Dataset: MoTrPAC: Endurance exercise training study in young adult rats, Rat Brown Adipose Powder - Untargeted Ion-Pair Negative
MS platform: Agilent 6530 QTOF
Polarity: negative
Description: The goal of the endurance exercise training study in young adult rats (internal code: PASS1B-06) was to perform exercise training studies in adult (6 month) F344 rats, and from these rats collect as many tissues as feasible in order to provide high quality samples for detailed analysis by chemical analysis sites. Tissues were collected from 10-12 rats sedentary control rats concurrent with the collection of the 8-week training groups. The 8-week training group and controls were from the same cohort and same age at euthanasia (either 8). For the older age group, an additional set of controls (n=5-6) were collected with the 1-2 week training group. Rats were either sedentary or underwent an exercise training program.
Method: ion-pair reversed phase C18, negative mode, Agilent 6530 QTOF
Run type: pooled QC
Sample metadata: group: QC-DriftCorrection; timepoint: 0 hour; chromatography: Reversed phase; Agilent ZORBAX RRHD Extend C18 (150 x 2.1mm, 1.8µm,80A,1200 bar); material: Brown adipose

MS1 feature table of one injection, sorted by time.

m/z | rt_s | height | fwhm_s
303.989 | 283 | 2.0e3 | 10
342.030 | 284 | 2.7e3 | 8
118.925 | 285 | 3.2e3 | 52
634.976 | 286 | 2.4e3 | 10
434.951 | 292 | 2.5e3 | 37
141.017 | 293 | 7.0e3 | 57
449.921 | 293 | 2.2e3 | 7
365.919 | 294 | 7.1e3 | 53
347.946 | 294 | 4.0e3 | 54
383.114 | 295 | 3.9e3 | 9
447.922 | 296 | 5.0e3 | 40
660.054 | 296 | 3.0e3 | 10
627.017 | 296 | 2.6e3 | 12
657.947 | 296 | 2.1e3 | 15
975.206 | 297 | 6.9e3 | 8
316.979 | 297 | 3.6e3 | 41
997.189 | 297 | 3.2e3 | 10
491.964 | 297 | 2.0e3 | 39
585.071 | 297 | 1.9e3 | 12
392.965 | 298 | 5.0e3 | 28
645.089 | 298 | 4.1e3 | 11
603.041 | 298 | 3.5e3 | 10
529.924 | 299 | 4.6e3 | 41
410.939 | 300 | 2.5e3 | 41
373.992 | 300 | 2.2e3 | 33
605.911 | 301 | 2.4e3 | 35
236.972 | 303 | 4.0e3 | 43
232.869 | 303 | 2.6e3 | 9
416.980 | 303 | 2.3e3 | 24
234.976 | 304 | 8.0e3 | 66
455.995 | 304 | 2.6e3 | 62
398.982 | 306 | 3.7e3 | 60
527.923 | 307 | 2.2e3 | 9
517.142 | 309 | 2.5e3 | 7
447.061 | 310 | 4.0e3 | 14
525.005 | 310 | 3.5e3 | 7
463.023 | 310 | 2.4e3 | 8
400.978 | 310 | 1.9e3 | 53
274.105 | 312 | 2.0e3 | 5
871.142 | 313 | 1.9e3 | 6
412.934 | 314 | 2.5e3 | 17
545.981 | 315 | 2.1e3 | 11
331.981 | 316 | 1.9e3 | 45
467.035 | 317 | 7.8e3 | 8
891.113 | 317 | 5.0e3 | 7
267.935 | 317 | 4.5e3 | 56
557.985 | 317 | 3.5e3 | 9
560.994 | 317 | 3.3e3 | 9
566.961 | 317 | 2.1e3 | 11
543.020 | 318 | 4.8e3 | 9
216.854 | 318 | 3.5e3 | 24
913.094 | 318 | 2.7e3 | 7
549.038 | 318 | 2.4e3 | 9
579.972 | 318 | 2.0e3 | 13
593.950 | 318 | 1.9e3 | 18
544.979 | 319 | 7.5e3 | 10
504.935 | 319 | 2.9e3 | 55
232.975 | 319 | 2.6e3 | 6
611.925 | 319 | 2.4e3 | 38
498.983 | 319 | 2.1e3 | 45
368.923 | 319 | 2.1e3 | 41
679.194 | 320 | 8.6e3 | 7
249.978 | 320 | 4.5e3 | 80
367.916 | 320 | 3.4e3 | 55
189.957 | 320 | 2.9e3 | 58
449.917 | 320 | 2.2e3 | 31
779.119 | 321 | 3.1e3 | 4
462.925 | 321 | 2.5e3 | 54
415.062 | 323 | 3.9e3 | 6
388.979 | 323 | 2.0e3 | 5
432.983 | 324 | 3.0e3 | 6
472.981 | 324 | 2.2e3 | 7
293.048 | 325 | 3.7e3 | 6
375.021 | 325 | 3.4e3 | 12
250.971 | 325 | 2.1e3 | 7
427.960 | 325 | 2.0e3 | 4
323.980 | 325 | 1.9e3 | 5
135.030 | 326 | 9.1e3 | 7
247.963 | 326 | 3.2e3 | 6
195.051 | 326 | 2.7e3 | 7
293.018 | 326 | 2.2e3 | 9
241.013 | 327 | 4.0e3 | 5
423.928 | 327 | 2.3e3 | 15
841.247 | 331 | 6.5e3 | 10
544.147 | 331 | 3.9e3 | 6
453.009 | 332 | 3.9e3 | 7
412.956 | 332 | 2.4e3 | 6
549.977 | 332 | 2.1e3 | 5
599.995 | 333 | 9.6e3 | 5
355.041 | 333 | 9.3e3 | 6
445.991 | 333 | 6.6e3 | 6
388.980 | 333 | 6.2e3 | 5
431.029 | 333 | 5.4e3 | 6
603.003 | 333 | 3.0e3 | 5
403.982 | 333 | 2.9e3 | 5
386.979 | 333 | 2.9e3 | 5
437.044 | 333 | 2.7e3 | 5
667.037 | 333 | 2.2e3 | 7
543.960 | 333 | 2.2e3 | 6
470.983 | 333 | 2.1e3 | 5
624.985 | 333 | 2.0e3 | 4
461.989 | 333 | 2.0e3 | 4
407.954 | 333 | 1.9e3 | 6
560.178 | 334 | 5.9e3 | 7
371.007 | 334 | 4.8e3 | 7
385.972 | 334 | 4.3e3 | 5
645.052 | 334 | 4.3e3 | 5
865.093 | 334 | 4.1e3 | 4
558.162 | 334 | 4.0e3 | 8
467.974 | 334 | 3.8e3 | 8
621.976 | 334 | 3.4e3 | 5
668.989 | 334 | 2.2e3 | 5
442.071 | 334 | 2.0e3 | 5
576.174 | 335 | 4.0e3 | 6
422.932 | 335 | 3.5e3 | 53
465.065 | 335 | 2.4e3 | 7
201.957 | 335 | 2.0e3 | 12
517.974 | 336 | 3.5e3 | 5
433.176 | 336 | 2.7e3 | 5
362.292 | 336 | 2.1e3 | 4
479.914 | 337 | 2.3e3 | 5
469.036 | 337 | 2.2e3 | 7
485.029 | 337 | 1.9e3 | 5
363.973 | 338 | 5.7e3 | 11
288.950 | 338 | 2.6e3 | 8
518.888 | 338 | 2.1e3 | 6
449.974 | 339 | 6.6e3 | 7
399.940 | 339 | 4.0e3 | 8
317.968 | 339 | 3.5e3 | 10
365.036 | 339 | 3.1e3 | 5
424.927 | 339 | 2.9e3 | 5
342.925 | 339 | 2.8e3 | 7
402.945 | 339 | 2.8e3 | 7
417.948 | 340 | 8.3e3 | 6
303.953 | 340 | 7.0e3 | 9
135.030 | 340 | 6.2e3 | 9
595.937 | 340 | 5.9e3 | 6
369.007 | 340 | 3.8e3 | 7
648.199 | 340 | 3.3e3 | 6
115.921 | 340 | 3.3e3 | 16
145.014 | 340 | 3.2e3 | 7
499.953 | 340 | 3.1e3 | 9
384.974 | 340 | 3.1e3 | 7
175.024 | 340 | 2.9e3 | 6
593.948 | 340 | 2.8e3 | 8
57.036 | 340 | 2.6e3 | 6
100.934 | 340 | 2.5e3 | 14
413.003 | 340 | 2.5e3 | 10
308.988 | 340 | 2.4e3 | 6
191.020 | 340 | 2.4e3 | 5
270.979 | 340 | 2.3e3 | 5
85.030 | 340 | 2.2e3 | 5
575.939 | 340 | 2.2e3 | 7
324.093 | 340 | 2.2e3 | 6
444.993 | 340 | 2.0e3 | 6
99.009 | 341 | 7.8e3 | 6
112.988 | 341 | 7.5e3 | 7
525.044 | 341 | 3.3e3 | 6
521.960 | 341 | 2.6e3 | 10
251.018 | 341 | 1.9e3 | 5
496.026 | 342 | 8.7e3 | 6
380.030 | 342 | 5.8e3 | 7
689.018 | 342 | 4.7e3 | 5
593.031 | 342 | 4.3e3 | 6
575.019 | 342 | 4.0e3 | 5
669.017 | 342 | 3.5e3 | 5
111.009 | 342 | 3.2e3 | 7
124.008 | 342 | 2.7e3 | 8
597.033 | 342 | 2.4e3 | 5
509.033 | 342 | 2.4e3 | 4
668.100 | 342 | 2.3e3 | 5
352.980 | 342 | 2.2e3 | 9
578.027 | 342 | 2.0e3 | 5
141.017 | 343 | 6.0e3 | 8
589.105 | 343 | 5.8e3 | 5
132.924 | 343 | 5.7e3 | 13
399.029 | 343 | 5.7e3 | 7
302.066 | 343 | 4.8e3 | 6
521.047 | 343 | 4.7e3 | 6
366.015 | 343 | 3.6e3 | 6
312.096 | 343 | 3.1e3 | 6
397.033 | 343 | 3.0e3 | 5
349.014 | 343 | 2.7e3 | 5
509.965 | 343 | 2.4e3 | 9
370.953 | 343 | 2.3e3 | 12
552.980 | 343 | 2.1e3 | 7
130.945 | 344 | 6.9e3 | 21
475.010 | 344 | 5.8e3 | 7
481.950 | 344 | 3.9e3 | 11
557.011 | 344 | 3.7e3 | 7
434.991 | 344 | 3.2e3 | 5
554.984 | 344 | 3.0e3 | 6
464.033 | 344 | 2.9e3 | 7
359.012 | 345 | 2.5e3 | 7
471.106 | 346 | 2.2e3 | 8
263.994 | 346 | 2.0e3 | 45
234.977 | 348 | 3.9e3 | 10
267.935 | 348 | 3.5e3 | 10
251.975 | 348 | 2.8e3 | 10
365.919 | 350 | 4.5e3 | 10
